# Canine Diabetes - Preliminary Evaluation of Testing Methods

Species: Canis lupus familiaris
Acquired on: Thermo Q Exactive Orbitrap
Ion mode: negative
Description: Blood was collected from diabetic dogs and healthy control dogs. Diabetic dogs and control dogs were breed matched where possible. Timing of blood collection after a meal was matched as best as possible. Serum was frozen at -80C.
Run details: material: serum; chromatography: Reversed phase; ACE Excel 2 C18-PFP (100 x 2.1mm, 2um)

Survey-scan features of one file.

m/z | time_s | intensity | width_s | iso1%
375.0677 | 126 | 3.1e5 | 2 | 18
330.0942 | 126 | 3.0e5 | 3 | 13
370.0864 | 126 | 2.2e5 | 3 | 16
172.0308 | 126 | 1.8e5 | 5 | -
284.0886 | 126 | 1.4e5 | 3 | -
300.9852 | 126 | 1.4e5 | 6 | -
239.0148 | 126 | 1.4e5 | 6 | -
414.0764 | 126 | 1.3e5 | 2 | 13
191.0204 | 126 | 1.1e5 | 4 | -
396.1078 | 126 | 9.7e4 | 3 | -
318.0940 | 126 | 9.1e4 | 2 | -
549.1716 | 126 | 8.2e4 | 2 | -
85.0289 | 126 | 6.8e4 | 4 | -
331.0779 | 126 | 6.7e4 | 3 | -
367.1254 | 126 | 6.1e4 | 1 | -
374.0835 | 127 | 1.8e5 | 3 | 12
359.0272 | 127 | 6.4e4 | 2 | -
212.0372 | 127 | 6.2e4 | 4 | -
234.0012 | 127 | 7.4e4 | 5 | -
103.0684 | 127 | 1.2e5 | 2 | -
140.0104 | 127 | 8.8e4 | 7 | -
183.9998 | 128 | 3.4e5 | 4 | -
103.0112 | 128 | 1.3e5 | 2 | -
210.9723 | 128 | 7.3e4 | 16 | -
222.9690 | 128 | 6.4e4 | 7 | -
205.0352 | 128 | 1.2e5 | 4 | -
272.0887 | 129 | 3.3e5 | 3 | 12
226.0832 | 129 | 1.1e5 | 2 | -
262.0593 | 130 | 1.2e5 | 2 | -
164.9568 | 130 | 6.6e4 | 11 | -
146.9611 | 130 | 2.3e5 | 61 | -
215.0327 | 130 | 6.5e4 | 6 | -
188.0563 | 130 | 4.6e5 | 3 | 7
148.9545 | 130 | 2.0e5 | 10 | -
89.0750 | 130 | 1.2e5 | 3 | -
88.8993 | 130 | 1.0e5 | 2 | -
158.0822 | 130 | 8.9e4 | 3 | -
218.9457 | 130 | 4.5e5 | 61 | -
174.0770 | 130 | 2.1e5 | 4 | 9
276.0172 | 130 | 2.1e5 | 5 | 14
255.9598 | 130 | 6.5e4 | 4 | -
132.9950 | 131 | 1.5e5 | 5 | -
274.0017 | 131 | 7.7e4 | 5 | -
97.0039 | 131 | 7.3e4 | 5 | -
265.9886 | 131 | 7.2e4 | 4 | -
260.0450 | 131 | 2.3e5 | 4 | -
152.9784 | 131 | 1.0e5 | 7 | -
170.8708 | 131 | 8.3e4 | 5 | -
72.9925 | 131 | 4.3e5 | 22 | -
133.0506 | 131 | 3.4e5 | 3 | -
164.8360 | 131 | 2.0e5 | 9 | -
130.0873 | 131 | 3.6e5 | 4 | 9
147.0663 | 131 | 1.5e5 | 4 | -
145.0367 | 131 | 1.3e5 | 3 | -
134.8655 | 131 | 9.6e4 | 14 | -
166.9243 | 131 | 6.8e4 | 7 | -
180.9733 | 132 | 1.6e5 | 7 | -
198.0746 | 132 | 8.8e4 | 4 | -
284.0253 | 132 | 6.7e4 | 5 | -
88.0400 | 132 | 1.0e5 | 4 | -
198.0384 | 132 | 9.6e4 | 4 | -
208.9169 | 132 | 6.3e4 | 9 | -
148.9439 | 132 | 6.5e4 | 10 | -
92.0066 | 132 | 1.8e5 | 1 | -
129.0558 | 132 | 1.1e5 | 6 | -
152.0467 | 133 | 6.4e4 | 3 | -
100.9878 | 133 | 1.5e5 | 5 | -
103.0148 | 133 | 9.0e4 | 3 | -
198.9363 | 135 | 9.5e4 | 9 | -
89.0750 | 135 | 9.6e4 | 1 | -
88.8993 | 135 | 1.0e5 | 2 | -
185.0066 | 135 | 1.9e5 | 3 | -
228.9963 | 136 | 2.8e5 | 3 | -
139.0012 | 136 | 8.4e4 | 3 | -
73.0289 | 136 | 3.3e5 | 5 | 3
99.0086 | 136 | 1.6e5 | 7 | -
174.9776 | 136 | 9.0e4 | 4 | -
243.0483 | 136 | 3.2e5 | 3 | 11
400.0610 | 137 | 6.6e4 | 1 | -
288.0835 | 137 | 4.4e5 | 4 | 12
242.0781 | 137 | 4.3e5 | 4 | 10
378.0785 | 137 | 1.3e5 | 3 | -
278.0546 | 137 | 1.3e5 | 4 | -
280.0517 | 137 | 7.1e4 | 2 | -
346.1253 | 138 | 4.0e5 | 3 | 16
276.9875 | 138 | 3.7e5 | 6 | -
92.0066 | 138 | 2.5e5 | 11 | -
163.0248 | 138 | 2.2e5 | 4 | -
259.0070 | 138 | 7.6e4 | 3 | -
292.0430 | 138 | 7.4e4 | 4 | -
232.9026 | 138 | 2.9e5 | 297 | 5
297.0564 | 138 | 1.6e5 | 4 | -
307.0121 | 138 | 7.5e4 | 3 | -
403.0165 | 138 | 6.2e4 | 2 | -
207.0873 | 138 | 1.8e5 | 3 | -
193.0096 | 138 | 1.5e5 | 5 | -
85.0288 | 138 | 1.2e5 | 4 | -
102.0276 | 138 | 7.5e4 | 4 | -
222.9990 | 138 | 7.2e4 | 5 | -
162.9954 | 138 | 1.8e5 | 6 | -
417.0688 | 138 | 7.8e4 | 4 | -
283.0049 | 138 | 7.8e4 | 5 | -
349.0814 | 139 | 2.7e5 | 3 | 16
100.9878 | 139 | 1.7e5 | 8 | -
139.0164 | 139 | 6.1e4 | 3 | -
143.0323 | 139 | 4.4e5 | 5 | -
320.9773 | 139 | 2.8e5 | 6 | -
298.9166 | 139 | 2.2e5 | 11 | -
335.0295 | 139 | 2.0e5 | 4 | -
214.0769 | 139 | 2.0e5 | 4 | -
201.0163 | 139 | 1.8e5 | 4 | -
246.9544 | 139 | 1.7e5 | 5 | -
222.9891 | 139 | 1.5e5 | 5 | -
261.0064 | 139 | 1.2e5 | 4 | -
175.0245 | 139 | 7.3e4 | 3 | -
355.0983 | 139 | 7.1e4 | 2 | -
231.0451 | 139 | 1.8e5 | 4 | -
359.0267 | 139 | 1.1e5 | 4 | -
93.0076 | 139 | 1.1e5 | 101 | -
119.0349 | 139 | 1.0e5 | 5 | -
149.0457 | 139 | 9.8e4 | 4 | -
297.0091 | 139 | 7.0e4 | 4 | -
216.9931 | 139 | 8.8e4 | 6 | -
222.9690 | 140 | 8.1e4 | 8 | -
197.8079 | 140 | 6.9e4 | 6 | -
202.9413 | 140 | 2.2e5 | 295 | -
202.9640 | 140 | 1.7e5 | 6 | -
239.0147 | 140 | 8.4e4 | 7 | -
232.9977 | 140 | 4.8e5 | 8 | -
192.9358 | 140 | 7.0e4 | 5 | -
257.8191 | 140 | 6.2e4 | 3 | -
300.9852 | 141 | 6.5e4 | 3 | -
145.0618 | 141 | 3.7e5 | 3 | -
88.9010 | 142 | 6.0e4 | 3 | -
102.0558 | 142 | 1.6e5 | 3 | -
100.9878 | 142 | 1.4e5 | 3 | -
117.0191 | 142 | 9.8e4 | 5 | -
89.0753 | 142 | 8.4e4 | 2 | -
231.0984 | 143 | 8.6e4 | 3 | -
146.9386 | 143 | 1.6e5 | 5 | -
198.9363 | 144 | 1.5e5 | 5 | -
196.9205 | 144 | 7.0e4 | 6 | -
190.9283 | 144 | 2.4e5 | 5 | -
219.0136 | 144 | 6.5e4 | 4 | -
164.9472 | 145 | 6.4e4 | 15 | -
263.0031 | 145 | 6.1e4 | 3 | -
92.0066 | 146 | 2.0e5 | 3 | -
241.0214 | 147 | 3.4e5 | 4 | 8
148.9439 | 147 | 6.8e4 | 278 | -
328.0325 | 147 | 6.1e4 | 6 | -
198.0746 | 147 | 1.0e5 | 6 | -
260.0450 | 147 | 2.9e5 | 5 | 9
132.9950 | 147 | 2.5e5 | 5 | -
128.9805 | 147 | 9.2e4 | 244 | -
274.0017 | 147 | 7.5e4 | 8 | 10
266.9448 | 147 | 6.7e4 | 8 | -
131.9986 | 147 | 6.1e4 | 5 | -
174.0771 | 147 | 3.0e5 | 5 | -
148.9545 | 147 | 2.5e5 | 9 | -
100.9879 | 147 | 1.7e5 | 41 | -
170.8708 | 147 | 8.4e4 | 5 | -
462.2406 | 147 | 6.4e4 | 3 | -
276.0173 | 148 | 2.6e5 | 7 | 14
72.9925 | 148 | 4.2e5 | 126 | 2
92.0066 | 148 | 2.0e5 | 4 | -
265.9887 | 148 | 7.6e4 | 6 | -
130.0873 | 148 | 4.9e5 | 6 | 7
144.0302 | 148 | 3.7e5 | 4 | 6
279.0355 | 148 | 8.5e4 | 4 | -
97.0039 | 148 | 8.0e4 | 7 | -
172.8678 | 148 | 6.4e4 | 6 | -
284.0253 | 148 | 8.0e4 | 8 | -
88.8988 | 148 | 7.7e4 | 2 | -
210.9722 | 149 | 1.1e5 | 5 | -
132.8679 | 149 | 9.8e4 | 18 | -
146.0823 | 149 | 8.2e4 | 5 | -
129.0194 | 149 | 1.3e5 | 7 | -
89.0752 | 149 | 8.4e4 | 2 | -
118.9873 | 149 | 7.9e4 | 265 | -
172.9702 | 149 | 6.5e4 | 136 | -
88.9653 | 150 | 2.3e5 | 12 | -
202.9693 | 150 | 6.4e4 | 225 | -
129.0558 | 150 | 1.4e5 | 10 | 8
164.0578 | 151 | 1.2e5 | 4 | -
92.9277 | 151 | 6.0e4 | 37 | -
92.0066 | 151 | 2.1e5 | 7 | -
117.0192 | 151 | 3.1e5 | 5 | 7
233.0123 | 152 | 4.0e5 | 13 | -
173.0090 | 152 | 1.2e5 | 10 | -
208.9169 | 154 | 7.7e4 | 214 | -
88.8991 | 156 | 6.2e4 | 2 | -
128.0717 | 156 | 2.5e5 | 5 | -
89.0752 | 156 | 1.0e5 | 1 | -
188.0022 | 157 | 2.1e5 | 6 | -
148.9242 | 157 | 7.5e4 | 6 | -
155.0826 | 157 | 3.0e5 | 5 | 10
88.9651 | 157 | 2.3e5 | 13 | -
150.9223 | 159 | 6.8e4 | 5 | -
89.0749 | 159 | 6.4e4 | 1 | -
292.1401 | 160 | 6.6e4 | 6 | -
225.0168 | 162 | 7.3e4 | 3 | -
147.0663 | 163 | 7.8e4 | 4 | -
92.0066 | 163 | 2.2e5 | 9 | -
188.9129 | 165 | 2.3e5 | 216 | -
197.8079 | 165 | 7.0e4 | 14 | -
89.0755 | 165 | 6.3e4 | 1 | -
243.0620 | 167 | 8.3e4 | 4 | -
289.0675 | 167 | 7.3e4 | 4 | -
333.0574 | 167 | 6.1e4 | 4 | -
255.8220 | 169 | 5.9e4 | 35 | -
167.0461 | 169 | 4.5e5 | 5 | 8
89.0748 | 169 | 8.1e4 | 3 | -
178.9777 | 171 | 7.0e4 | 125 | -
256.0938 | 171 | 4.2e5 | 4 | 10
88.9651 | 171 | 2.5e5 | 4 | -
292.0704 | 171 | 8.6e4 | 4 | -
92.0066 | 171 | 2.1e5 | 1 | -
392.0945 | 171 | 8.2e4 | 4 | 11
322.8977 | 171 | 1.8e5 | 295 | -
375.0681 | 171 | 7.6e4 | 4 | 12
137.0356 | 172 | 4.8e5 | 4 | 6
96.9598 | 172 | 3.7e5 | 52 | -
298.9166 | 172 | 2.6e5 | 44 | 15
147.0663 | 172 | 7.4e4 | 7 | -
92.0066 | 173 | 2.0e5 | 3 | -
160.0437 | 173 | 8.2e4 | 4 | -
317.0734 | 173 | 6.3e4 | 3 | -
227.0785 | 173 | 1.8e5 | 4 | 13
180.8995 | 174 | 6.4e4 | 47 | -
176.9616 | 175 | 6.9e4 | 205 | -
257.8190 | 175 | 6.4e4 | 27 | -
88.8994 | 176 | 7.9e4 | 2 | -
89.0762 | 177 | 6.3e4 | 2 | -
251.0406 | 177 | 5.9e4 | 4 | -
88.9662 | 178 | 2.2e5 | 2 | -
292.1399 | 178 | 9.4e4 | 5 | -
88.9653 | 179 | 2.3e5 | 6 | -
186.9648 | 179 | 2.0e5 | 309 | -
88.8988 | 180 | 7.7e4 | 3 | -
92.0066 | 181 | 1.9e5 | 6 | -
89.0752 | 181 | 1.0e5 | 3 | -
150.9627 | 182 | 1.0e5 | 272 | -
144.9229 | 182 | 7.3e4 | 205 | -
147.0662 | 183 | 8.4e4 | 5 | -
92.0066 | 183 | 2.0e5 | 5 | -
344.8796 | 183 | 6.1e4 | 145 | -
116.0717 | 184 | 1.1e5 | 5 | -
117.0557 | 185 | 7.7e4 | 18 | -
115.0400 | 185 | 2.7e5 | 15 | -
88.8991 | 186 | 6.7e4 | 3 | -
88.9652 | 187 | 2.1e5 | 3 | -
265.0926 | 189 | 6.7e4 | 4 | -
197.0313 | 189 | 8.4e4 | 4 | -
89.0745 | 190 | 1.0e5 | 2 | -
88.8995 | 190 | 9.2e4 | 2 | -
88.9652 | 191 | 2.4e5 | 6 | -
89.0767 | 191 | 7.0e4 | 2 | -
89.0237 | 191 | 3.6e5 | 99 | -
89.0098 | 192 | 2.5e5 | 15 | -
92.0066 | 192 | 2.0e5 | 6 | -
307.9288 | 193 | 9.0e4 | 218 | -
88.8992 | 196 | 8.0e4 | 5 | -
88.9655 | 196 | 2.4e5 | 4 | -
92.0066 | 196 | 2.1e5 | 6 | -
100.9879 | 196 | 1.4e5 | 11 | -
89.0751 | 196 | 1.2e5 | 2 | -
89.0755 | 199 | 8.1e4 | 1 | -
88.9657 | 199 | 2.4e5 | 2 | -
88.9010 | 199 | 7.2e4 | 1 | -
147.0663 | 201 | 3.0e5 | 4 | -
88.9655 | 201 | 2.5e5 | 5 | -
210.9721 | 201 | 1.1e5 | 5 | -
266.9447 | 201 | 6.9e4 | 6 | -
248.0538 | 201 | 4.9e5 | 5 | -
117.0192 | 201 | 8.6e4 | 7 | -
117.9863 | 202 | 2.3e5 | 308 | -
383.1221 | 202 | 1.9e5 | 3 | -
132.9950 | 202 | 1.9e5 | 5 | -
242.0669 | 202 | 1.5e5 | 5 | 15
97.0038 | 202 | 5.9e4 | 5 | -
310.0244 | 202 | 1.6e5 | 5 | 14
100.9879 | 202 | 1.8e5 | 22 | -
186.0866 | 202 | 1.8e5 | 5 | -
238.0251 | 202 | 8.9e4 | 5 | -
92.0066 | 203 | 2.0e5 | 9 | -
316.0417 | 203 | 8.1e4 | 5 | -
354.0141 | 203 | 6.9e4 | 4 | 12
89.0752 | 204 | 7.7e4 | 2 | -
84.9903 | 204 | 2.0e5 | 292 | -
144.0666 | 205 | 6.4e4 | 7 | -
89.0756 | 207 | 7.9e4 | 2 | -
92.0066 | 211 | 2.1e5 | 13 | -
88.9652 | 212 | 2.4e5 | 4 | -
263.0229 | 212 | 9.7e4 | 14 | -
130.0509 | 212 | 1.3e5 | 6 | 4
179.0383 | 213 | 1.5e5 | 8 | 6
89.0113 | 213 | 1.5e5 | 2 | -
88.9660 | 213 | 2.2e5 | 2 | -
129.0194 | 216 | 1.2e5 | 12 | -
196.9205 | 217 | 9.3e4 | 200 | -
145.0506 | 219 | 1.7e5 | 5 | 6
93.0076 | 219 | 9.8e4 | 27 | -
284.9175 | 220 | 6.8e4 | 213 | -
162.0594 | 224 | 6.0e4 | 5 | -
89.0751 | 224 | 1.1e5 | 2 | -
92.0066 | 224 | 2.0e5 | 2 | -
88.9011 | 224 | 8.5e4 | 2 | -
89.0767 | 225 | 8.0e4 | 3 | -
262.9355 | 226 | 4.7e5 | 238 | -
240.9277 | 226 | 1.3e5 | 214 | -
142.0509 | 227 | 8.6e4 | 5 | -
89.0098 | 227 | 2.6e5 | 21 | -
88.8995 | 227 | 1.1e5 | 3 | -
312.9424 | 227 | 3.0e5 | 280 | -
92.0066 | 228 | 2.0e5 | 4 | -
202.1197 | 228 | 9.6e4 | 6 | -
219.0774 | 228 | 7.1e4 | 5 | -
92.0066 | 229 | 2.1e5 | 6 | -
100.9879 | 229 | 1.4e5 | 11 | -
89.0750 | 230 | 6.2e4 | 3 | -
88.9651 | 232 | 2.4e5 | 11 | -
89.0751 | 234 | 6.4e4 | 3 | -
79.9566 | 238 | 6.5e4 | 1 | -
92.0066 | 239 | 2.2e5 | 10 | -
100.9879 | 239 | 1.5e5 | 10 | -
176.9359 | 239 | 7.1e4 | 215 | -
79.9566 | 240 | 7.4e4 | 2 | -
100.9879 | 241 | 1.3e5 | 2 | -
246.9451 | 241 | 6.9e4 | 21 | -
109.0289 | 242 | 6.7e4 | 14 | -
185.0430 | 243 | 1.3e5 | 5 | -
190.9907 | 243 | 9.2e4 | 15 | -
79.9567 | 243 | 9.3e4 | 7 | -
89.0749 | 243 | 6.3e4 | 1 | -
406.9235 | 243 | 7.3e4 | 14 | -
88.8993 | 243 | 5.9e4 | 5 | -
118.0591 | 243 | 1.1e5 | 5 | -
300.9634 | 244 | 3.2e5 | 15 | -
204.9798 | 245 | 1.9e5 | 59 | -
89.0096 | 246 | 2.4e5 | 7 | -
100.9879 | 246 | 1.4e5 | 4 | -
256.9736 | 246 | 1.7e5 | 16 | 10
172.9404 | 247 | 2.4e5 | 271 | -
100.9879 | 247 | 1.4e5 | 2 | -
318.9439 | 247 | 7.2e4 | 14 | -
260.0232 | 247 | 1.6e5 | 8 | 13
88.9653 | 248 | 2.6e5 | 20 | -
197.8079 | 248 | 7.1e4 | 22 | -
92.0066 | 249 | 2.2e5 | 6 | -
100.9879 | 249 | 1.5e5 | 4 | -
79.9566 | 250 | 8.7e4 | 3 | -
92.0066 | 252 | 1.9e5 | 2 | -
79.9566 | 253 | 6.3e4 | 3 | -
89.0096 | 253 | 2.6e5 | 5 | -
92.0066 | 254 | 2.0e5 | 6 | -
88.9004 | 254 | 1.0e5 | 2 | -
100.9879 | 255 | 1.3e5 | 3 | -
89.0748 | 256 | 1.2e5 | 2 | -
88.8993 | 257 | 1.2e5 | 4 | -
89.0094 | 260 | 2.5e5 | 6 | -
92.0066 | 261 | 2.1e5 | 2 | -
92.0066 | 262 | 2.1e5 | 2 | -
82.9713 | 263 | 8.2e4 | 114 | -
89.0751 | 263 | 9.0e4 | 2 | -
88.8990 | 263 | 6.7e4 | 2 | -
72.9925 | 264 | 2.8e5 | 10 | -
100.9879 | 264 | 1.5e5 | 15 | -
92.0066 | 265 | 1.8e5 | 2 | -
89.0752 | 268 | 1.1e5 | 1 | -
88.8991 | 269 | 8.1e4 | 2 | -
92.0066 | 269 | 2.0e5 | 4 | -
198.9363 | 269 | 1.7e5 | 221 | -
89.0755 | 272 | 7.6e4 | 2 | -
240.9105 | 272 | 8.5e4 | 194 | -
92.0066 | 273 | 2.0e5 | 6 | -
89.0754 | 275 | 9.3e4 | 2 | -
88.8990 | 275 | 8.3e4 | 2 | -
89.0097 | 277 | 2.6e5 | 18 | -
88.8990 | 277 | 1.0e5 | 2 | -
88.9009 | 278 | 7.8e4 | 1 | -
89.0768 | 278 | 7.0e4 | 1 | -
134.9938 | 279 | 2.7e5 | 276 | 6
131.0349 | 280 | 1.4e5 | 6 | -
88.9649 | 280 | 2.6e5 | 5 | -
89.0749 | 280 | 8.0e4 | 3 | -
89.0765 | 280 | 7.0e4 | 2 | -
232.9744 | 281 | 2.3e5 | 22 | 10
92.0066 | 281 | 2.0e5 | 6 | -
162.8390 | 282 | 3.7e5 | 17 | -
144.1030 | 282 | 9.0e4 | 7 | -
164.8360 | 282 | 1.1e5 | 18 | -
404.0808 | 282 | 7.4e4 | 7 | 12
383.1022 | 283 | 1.0e5 | 8 | -
89.0093 | 283 | 2.3e5 | 5 | -
188.0927 | 283 | 9.8e4 | 8 | -
197.8078 | 283 | 9.5e4 | 9 | -
248.1136 | 284 | 8.1e4 | 8 | -
195.8109 | 284 | 7.3e4 | 11 | -
89.0747 | 284 | 9.0e4 | 1 | -
88.8990 | 284 | 8.1e4 | 1 | -
